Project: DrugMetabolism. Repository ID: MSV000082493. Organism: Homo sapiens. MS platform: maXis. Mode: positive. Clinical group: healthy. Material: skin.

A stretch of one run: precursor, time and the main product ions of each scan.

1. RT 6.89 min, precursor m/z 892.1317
99.0766 465
117.0868 811
175.1317 551
186.1226 644
215.1439 710
233.1727 513
235.1590 409
244.1665 999
273.1868 918
302.2065 602
331.2272 598
505.3368 470
563.3763 404
621.4160 411
679.4623 528
737.5013 480
888.1015 951
888.6073 447

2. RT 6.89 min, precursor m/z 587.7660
87.0364 346
99.0700 210
101.0910 228
108.0827 733
115.0712 485
117.0867 946
137.0997 174
166.1232 325
175.1292 863
176.1314 210
195.1453 174
204.1468 186
233.1740 999
291.2164 242
367.2708 316
507.4262 263
558.0286 360
586.0493 325

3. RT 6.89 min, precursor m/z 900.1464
87.0412 279
99.0753 249
115.0706 261
117.0855 135
157.1196 194
159.1364 398
175.1295 298
186.1217 359
331.2093 159
360.2494 171
447.2939 222
505.3406 159
563.3779 259
621.4186 351
679.4557 312
795.5478 185
897.6855 155
900.1459 999

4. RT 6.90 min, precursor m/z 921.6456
87.0370 594
117.0867 764
157.1007 659
159.1368 506
175.1324 999
186.1225 635
207.1445 506
215.1427 543
233.1755 709
244.1655 470
273.1828 700
302.2068 700
331.2259 529
389.2563 557
418.2951 599
563.3773 465
737.5022 534
795.5388 612

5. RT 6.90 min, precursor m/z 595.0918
81.0256 155
99.0742 191
108.0831 724
117.0870 999
137.1025 399
157.1196 198
166.1259 468
175.1285 674
186.1217 228
195.1474 277
195.8039 224
206.1383 261
215.1470 496
224.1686 226
233.1764 395
273.1910 168
447.2915 288
505.3322 152

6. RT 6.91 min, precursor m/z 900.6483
101.0946 176
117.0861 222
159.1337 291
175.1317 295
186.1248 414
233.1720 184
244.1650 228
273.1877 147
447.2947 208
505.3333 422
563.3732 523
621.4144 365
679.4516 347
737.5056 260
795.5386 319
853.5878 351
898.6550 133
900.6397 999

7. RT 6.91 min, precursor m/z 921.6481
101.0906 892
117.0881 883
157.1191 512
159.1352 619
175.1313 809
186.1225 731
215.1446 813
233.1741 636
244.1669 999
273.1855 586
302.2070 933
331.2272 850
360.2480 458
389.2586 462
447.2953 681
505.3342 487
563.3926 467
891.6440 425

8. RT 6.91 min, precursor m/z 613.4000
99.0760 176
117.0898 196
175.1304 174
217.1049 148
232.1120 154
261.1336 137
290.1547 143
447.2956 243
530.4077 140
563.4105 137
609.7507 999
610.0859 954
610.4178 428
610.5010 131
610.7510 297
611.4819 221
611.5159 182
613.3940 585

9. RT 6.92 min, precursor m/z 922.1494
159.1344 976
175.1304 326
186.1231 721
215.1440 607
217.1740 326
233.1731 584
244.1663 625
273.1880 999
302.2053 716
331.2323 387
389.2624 566
447.2849 351
505.3347 531
621.4146 311
679.4565 491
737.5003 845
891.6328 422
892.1346 387

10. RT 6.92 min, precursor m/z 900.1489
101.0920 286
117.0878 307
157.1193 148
159.1364 149
175.1302 289
186.1233 367
217.1790 257
233.1743 273
244.1586 144
302.2062 146
389.2496 318
447.2888 218
505.3363 265
563.3833 223
621.4124 238
737.5073 210
795.5424 231
900.1442 999

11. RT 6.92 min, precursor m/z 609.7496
81.0257 101
99.0764 96
115.0717 93
117.0870 98
155.0747 90
166.1263 122
175.1318 168
193.7710 116
204.0905 127
227.1984 100
233.1151 87
261.1284 108
263.1240 90
328.6846 94
389.2541 96
529.4037 158
530.4121 121
609.7424 999

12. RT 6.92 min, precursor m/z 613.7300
95.0410 154
99.0770 231
117.0866 178
174.0731 181
204.0979 125
217.1045 202
232.8033 184
233.1173 145
307.1009 139
447.2908 184
530.4028 222
539.2806 157
603.4091 130
610.0856 563
610.4121 608
610.7542 439
611.4835 605
613.7286 999

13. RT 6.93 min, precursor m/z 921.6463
101.0908 586
117.0891 464
157.1190 475
159.1363 640
175.1312 902
186.1239 729
215.1469 640
233.1729 475
273.1869 999
302.2062 780
360.2492 632
447.2941 583
476.3298 521
563.3785 478
679.4669 703
737.5009 484
891.6239 518
892.1308 595

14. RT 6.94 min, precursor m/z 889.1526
117.0874 781
157.1206 637
175.1312 739
186.1228 724
215.1452 744
244.1654 824
273.1856 992
302.2107 849
331.2289 584
389.2542 590
447.2986 721
505.3383 999
563.3746 602
621.4189 928
679.4597 892
795.5421 627
853.5824 635
887.5978 720

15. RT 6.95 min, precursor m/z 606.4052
108.0804 356
117.0884 465
155.0773 299
175.0883 235
193.7725 723
195.1043 215
213.1193 999
213.7829 448
227.1994 609
232.1114 594
233.1324 201
290.1549 218
319.1770 198
328.1825 465
357.2086 270
387.2230 190
415.2419 316
603.4630 233

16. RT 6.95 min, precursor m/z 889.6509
117.0872 907
157.1191 556
175.1314 737
186.1223 682
215.1445 953
233.1749 563
244.1662 930
273.1856 998
302.2068 656
331.2244 513
389.2600 555
447.2947 686
505.3368 676
563.3798 853
621.4213 790
679.4609 790
737.4999 999
795.5469 552

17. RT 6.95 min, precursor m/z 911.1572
99.0759 406
101.0930 383
117.0870 707
137.1021 488
159.1340 911
175.1291 999
204.1485 362
207.1465 365
217.1780 768
233.1721 389
261.1364 330
262.1964 356
290.1589 324
291.2174 333
349.2656 365
908.6050 447
909.0928 362
909.6114 719

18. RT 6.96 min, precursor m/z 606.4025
108.0799 352
117.0871 380
137.1051 386
155.0783 533
175.0899 401
193.7712 873
203.0897 408
213.1196 999
213.7856 484
227.1991 463
232.1163 310
233.1291 435
320.1748 328
329.1806 454
357.2025 322
357.7056 328
358.2018 827
603.4714 359

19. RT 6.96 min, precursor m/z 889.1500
117.0875 954
157.1173 423
175.1319 966
186.1220 727
215.1442 639
233.1730 477
244.1650 999
273.1865 893
302.2074 639
331.2282 484
447.2960 593
505.3367 691
563.3760 609
621.4213 776
679.4601 610
737.5015 651
795.5381 684
853.5883 407

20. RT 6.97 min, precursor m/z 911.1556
99.0754 289
115.0712 379
117.0871 885
159.1354 777
175.1310 872
178.1263 347
207.1469 307
217.1774 670
233.1740 999
234.1786 358
236.1639 440
262.2004 358
291.2139 445
349.2604 281
483.3494 289
908.6023 363
909.1027 583
909.5936 382

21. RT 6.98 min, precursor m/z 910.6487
99.0758 308
115.0693 378
117.0894 504
159.1366 999
175.1297 820
207.1456 606
217.1813 258
218.1821 214
233.1765 908
262.1953 217
265.1974 375
275.2212 220
291.2162 325
291.7169 255
349.1944 214
771.4410 217
908.5919 489
909.0958 492

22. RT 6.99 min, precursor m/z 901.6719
101.0935 150
117.0863 301
159.1368 460
175.1330 351
215.1459 327
217.1779 227
233.1756 180
349.2631 125
447.2891 150
505.3307 168
563.3771 248
621.4305 159
679.4698 182
680.4629 150
737.5059 171
795.5489 187
900.1460 999
901.6682 171

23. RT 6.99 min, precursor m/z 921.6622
117.0910 954
159.1355 385
175.1306 999
215.1428 749
233.1705 465
244.1664 629
273.1837 300
302.2008 555
447.2999 485
473.8677 325
505.3316 380
505.8575 300
563.3741 699
619.3959 325
621.4169 465
679.4608 425
892.1307 345
918.7448 315

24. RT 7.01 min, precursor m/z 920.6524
117.0866 360
157.1229 418
159.1358 473
175.1320 448
186.1221 343
207.1466 310
233.1725 271
244.1639 338
273.1844 354
302.2129 299
331.2276 335
505.3430 302
621.4253 412
679.4667 285
916.6152 999
917.1253 653
917.6184 509
918.1335 410

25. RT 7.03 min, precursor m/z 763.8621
103.0745 355
159.1367 528
175.1303 306
176.1295 289
177.1085 438
177.1458 339
213.7879 289
217.1827 520
233.1745 686
284.2508 330
294.6826 330
320.2284 339
337.1014 330
366.2885 322
664.3209 306
759.5886 619
760.6044 999
761.6125 619

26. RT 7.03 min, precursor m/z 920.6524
117.0885 308
159.1346 250
186.1191 201
233.1781 169
243.1580 249
244.1643 278
264.1791 185
273.1902 227
291.2128 180
302.2014 168
387.2329 196
389.2613 176
447.2891 207
916.6145 923
916.9644 186
917.1180 999
917.6152 547
918.1293 181

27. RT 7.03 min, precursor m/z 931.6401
81.0282 61
117.0856 95
159.1374 42
175.1306 47
215.1441 63
237.1556 38
272.1700 46
311.2565 36
387.2369 58
389.2635 49
565.3950 39
911.6226 56
928.1599 40
928.6445 57
929.1623 109
929.2291 91
929.6783 80
931.6451 999

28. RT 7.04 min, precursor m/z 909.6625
99.0747 208
115.0737 283
117.0857 387
137.1037 347
157.1208 299
159.1366 644
175.1302 999
204.1533 302
207.1507 182
217.1784 345
231.1577 163
233.1759 563
236.1689 262
291.2188 355
294.2092 198
320.2371 272
465.3539 160
483.3605 286

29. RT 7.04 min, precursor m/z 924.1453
157.1218 135
159.1332 128
186.1222 148
233.1759 153
244.1650 174
273.1865 179
302.2081 238
331.2318 142
389.2615 226
447.3015 157
621.4214 170
679.4527 132
679.4772 130
737.4968 106
795.5367 105
921.1648 136
921.6603 105
924.1495 999

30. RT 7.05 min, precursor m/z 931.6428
117.0928 37
157.1198 29
159.1400 20
186.1245 36
265.1974 17
298.1644 18
389.2592 34
505.3398 24
853.5799 38
906.1580 18
912.0765 18
928.1503 27
928.6569 47
928.7541 34
929.1663 118
929.6703 77
930.1317 34
931.6433 999

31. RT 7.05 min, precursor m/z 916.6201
99.0768 127
101.0910 201
117.0879 302
157.1217 172
159.1332 318
175.1323 267
207.1470 198
215.1418 218
217.1816 297
233.1763 164
236.1636 145
244.1646 119
302.2098 100
331.2275 195
679.4582 115
914.6493 125
914.9637 131
916.6169 999

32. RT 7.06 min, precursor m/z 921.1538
115.0716 294
117.0868 474
159.1362 277
175.1308 378
186.1233 520
215.1448 368
233.1732 275
244.1650 441
273.1871 600
302.2077 407
331.2257 602
360.2503 387
505.3384 452
621.4230 311
916.6299 457
917.1232 999
917.6264 959
918.1243 371

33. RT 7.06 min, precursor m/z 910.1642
81.0269 380
99.0756 475
101.0897 401
108.0826 336
115.0704 401
117.0889 465
157.1184 277
159.1358 596
173.1145 205
175.1319 999
204.1537 385
207.1436 272
217.1781 352
233.1732 896
262.1927 532
265.1860 195
291.2177 652
320.2376 275

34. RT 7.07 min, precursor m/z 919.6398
117.0865 276
157.1181 121
175.1327 247
186.1227 197
215.1446 235
233.1741 198
244.1649 206
273.1897 124
360.2549 124
447.2952 170
505.3349 133
563.3713 132
621.4213 118
679.4600 192
795.5497 124
916.6152 999
917.1249 988
917.6239 431

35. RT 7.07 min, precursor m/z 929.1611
117.0864 524
159.1315 315
233.1718 204
387.2296 204
388.2340 204
389.2591 342
506.3392 353
524.4796 215
563.3788 270
621.3205 204
737.5051 298
795.5442 436
853.5859 260
924.1377 403
924.6425 872
925.1487 927
925.6635 315
929.1601 999

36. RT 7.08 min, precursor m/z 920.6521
99.0756 217
117.0879 234
157.1213 266
175.1298 426
215.1467 425
244.1662 345
273.1841 298
302.2057 303
331.2294 254
447.2984 241
563.3831 251
621.4209 217
679.4592 248
737.5042 279
795.5443 247
916.6162 637
917.1204 999
917.6193 524

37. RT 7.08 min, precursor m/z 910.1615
99.0775 496
101.0902 235
108.0812 434
115.0721 434
117.0868 676
137.1040 374
157.1211 508
159.1346 446
175.1303 999
195.1482 316
204.1544 283
207.1490 232
217.1793 443
233.1735 458
262.1946 453
291.2151 870
320.2383 352
484.3517 240

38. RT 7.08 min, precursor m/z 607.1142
87.0404 218
108.0812 612
115.0684 231
117.0877 940
118.0910 231
137.1045 306
157.1194 140
166.1247 394
175.1307 999
195.1395 153
204.1601 211
227.2022 127
233.1714 417
291.2166 169
295.1551 153
366.1442 117
483.3551 133
605.4218 127

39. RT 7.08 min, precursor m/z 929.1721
115.0689 215
117.0839 396
175.1263 323
233.1748 238
273.1889 207
331.2215 327
389.2622 223
447.2991 238
505.3347 265
563.3833 261
680.4698 227
737.5104 234
795.5333 277
854.6103 234
924.6464 427
925.1334 430
925.6414 330
929.1715 999

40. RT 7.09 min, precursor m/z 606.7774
87.0380 291
99.0762 455
101.0930 160
108.0825 735
115.0722 138
117.0873 999
137.1035 655
157.1172 118
166.1248 391
173.1147 120
175.1331 699
193.7802 120
204.1483 153
224.1703 118
233.1739 557
337.1129 122
349.2574 186
365.1337 102

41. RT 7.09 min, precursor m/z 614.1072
81.0258 259
99.0782 197
108.0812 553
115.0710 175
117.0882 999
137.1027 381
157.1227 171
174.0703 275
175.1349 323
186.1209 414
195.8026 301
206.1360 175
233.1726 391
235.1656 178
283.2565 181
430.2987 168
447.2894 184
505.3278 259

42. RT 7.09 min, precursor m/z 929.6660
159.1380 221
186.1236 280
217.1767 234
233.1712 231
244.1641 257
273.1837 261
389.2531 218
505.3342 478
621.4160 257
679.4672 475
680.4523 214
737.4952 396
795.5365 307
853.5834 356
925.1486 317
927.2056 211
928.1552 254
929.6689 999

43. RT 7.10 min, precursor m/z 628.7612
108.0838 124
117.0870 128
174.0713 122
175.1335 109
232.1143 97
233.1121 89
233.1730 97
247.0495 126
261.1360 91
290.1554 170
357.2030 134
385.2133 118
386.2330 144
445.2597 91
481.2498 105
625.5013 373
626.5043 205
628.7555 999

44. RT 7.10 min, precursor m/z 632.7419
99.0760 74
117.0850 81
166.1362 72
183.0748 72
225.1790 70
261.1361 75
447.2941 111
531.8293 90
539.2652 120
616.4766 91
621.4142 174
622.4093 115
628.7417 111
629.0937 999
629.4236 707
629.7639 244
630.0900 165
632.7386 255

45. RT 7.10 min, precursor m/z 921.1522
99.0760 581
101.0922 490
117.0879 856
157.1212 496
175.1307 548
186.1222 999
215.1433 742
233.1706 472
244.1659 729
273.1855 799
302.2093 826
331.2245 474
447.2901 501
505.3398 473
679.4579 539
737.5057 632
917.1208 660
917.6205 694

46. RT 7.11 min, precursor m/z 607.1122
99.0742 169
108.0837 652
115.0715 208
117.0888 999
137.1023 288
175.1297 516
176.1319 159
204.1530 156
211.0327 103
233.1771 335
235.1816 122
262.2117 100
291.2169 208
292.2265 125
349.2618 130
367.2703 166
408.3099 117
541.3905 100

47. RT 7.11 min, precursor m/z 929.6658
87.0377 101
157.1013 111
157.1213 126
186.1226 156
217.1845 144
273.1811 120
389.2739 161
447.2918 95
505.3394 186
561.3701 108
563.3776 169
621.4251 169
679.4590 178
737.5096 158
853.5809 147
911.6223 125
912.6165 94
929.6700 999

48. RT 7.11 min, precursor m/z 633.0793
99.0776 141
117.0873 218
159.1345 117
175.0690 168
175.1369 173
214.1367 165
247.0432 120
262.1325 139
299.2245 123
305.0898 144
389.2568 120
505.3384 181
563.3770 176
629.0935 157
629.4291 999
629.7527 440
630.0859 157
633.0850 288

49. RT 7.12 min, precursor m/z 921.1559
101.0916 405
117.0879 617
157.1210 477
175.1306 756
186.1220 783
215.1450 595
244.1658 773
273.1876 999
302.2064 574
331.2288 444
360.2480 383
389.2596 355
447.2959 461
563.3787 473
621.4196 431
679.4591 369
737.5031 434
853.5887 386

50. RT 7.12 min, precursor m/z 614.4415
87.0389 287
99.0759 240
101.0928 302
108.0810 530
117.0879 999
137.1029 502
157.1183 219
166.1244 481
175.1309 392
186.1222 237
196.1415 225
203.0931 228
215.1554 311
233.1709 342
244.1632 222
273.1918 231
283.2683 401
506.3349 225

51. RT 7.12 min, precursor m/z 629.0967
117.0872 128
137.1020 84
155.0773 96
159.1358 79
175.1306 90
232.1101 123
244.1645 93
247.0523 96
261.1398 98
262.1356 95
290.1553 111
291.1563 75
305.0863 78
305.8732 102
621.3979 95
621.4302 76
625.4957 172
629.0902 999

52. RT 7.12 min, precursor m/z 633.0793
117.0878 402
167.1323 234
186.1256 335
255.1696 132
262.1314 135
319.1775 132
365.1401 160
389.2495 141
447.2874 172
563.3687 329
597.3143 152
622.4127 146
629.0942 152
629.4259 999
629.7596 614
630.0832 146
631.4512 259
633.0808 945

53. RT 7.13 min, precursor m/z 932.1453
117.0877 9
175.1318 18
186.1201 9
215.1428 11
244.1679 8
273.1911 12
447.2917 11
563.3717 9
621.4223 16
679.4629 18
737.4988 12
795.5480 12
853.5914 12
929.1664 92
929.6671 106
930.1713 61
930.6391 46
932.1431 999

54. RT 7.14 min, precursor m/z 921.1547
101.0922 528
117.0870 926
175.1315 631
215.1462 643
233.1735 498
244.1650 884
273.1843 999
302.2116 554
331.2270 492
389.2614 407
447.2965 534
505.3370 514
563.3793 558
621.4180 739
679.4607 874
737.5036 597
795.5388 655
853.5822 426

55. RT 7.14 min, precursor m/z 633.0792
87.0393 178
99.0758 209
117.0874 346
137.1034 185
174.0551 178
193.7798 239
203.0922 192
249.0498 195
261.1364 320
291.1516 259
389.2422 188
597.3298 182
621.4154 451
629.0941 249
629.4299 999
629.7641 965
630.0909 306
633.0809 895

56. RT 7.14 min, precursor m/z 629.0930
87.0391 98
117.0862 77
155.0774 63
157.1181 71
175.1316 118
193.7788 75
213.1201 107
217.1008 65
232.1126 68
307.1006 64
351.2210 59
358.2091 59
423.1879 64
447.2939 77
481.2277 62
621.4209 75
626.5046 63
629.0908 999

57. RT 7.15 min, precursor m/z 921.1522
101.0912 475
117.0876 723
175.1305 604
186.1221 733
215.1445 736
233.1753 511
244.1653 999
273.1878 915
302.2054 799
331.2266 515
389.2532 431
447.2968 644
505.3347 581
563.3787 606
621.4200 500
679.4610 700
737.4999 684
795.5444 521

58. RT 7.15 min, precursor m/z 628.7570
99.0730 44
108.0815 59
137.1037 53
175.0637 48
175.1318 54
208.0833 42
213.1232 84
213.7857 80
232.1128 78
247.8249 51
261.1335 47
290.1518 54
291.1520 55
328.1924 45
380.2516 46
561.3717 44
597.3010 50
628.7587 999

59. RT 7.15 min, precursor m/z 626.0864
117.0883 18
155.0755 17
193.7742 15
213.1208 24
247.9344 12
289.9397 13
328.1799 11
393.9735 19
478.9953 13
540.0106 33
541.0038 36
542.0059 13
559.0258 12
622.0285 189
623.0309 999
623.5209 52
624.0353 174
624.5275 21

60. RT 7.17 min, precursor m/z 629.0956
117.0856 172
137.1073 80
155.0744 134
157.1182 75
175.0754 111
175.1318 104
193.7723 184
203.0965 131
213.1195 104
215.1221 65
232.1163 95
233.1124 84
313.2125 73
328.6827 69
389.2545 67
621.4232 100
625.5385 92
629.0956 999
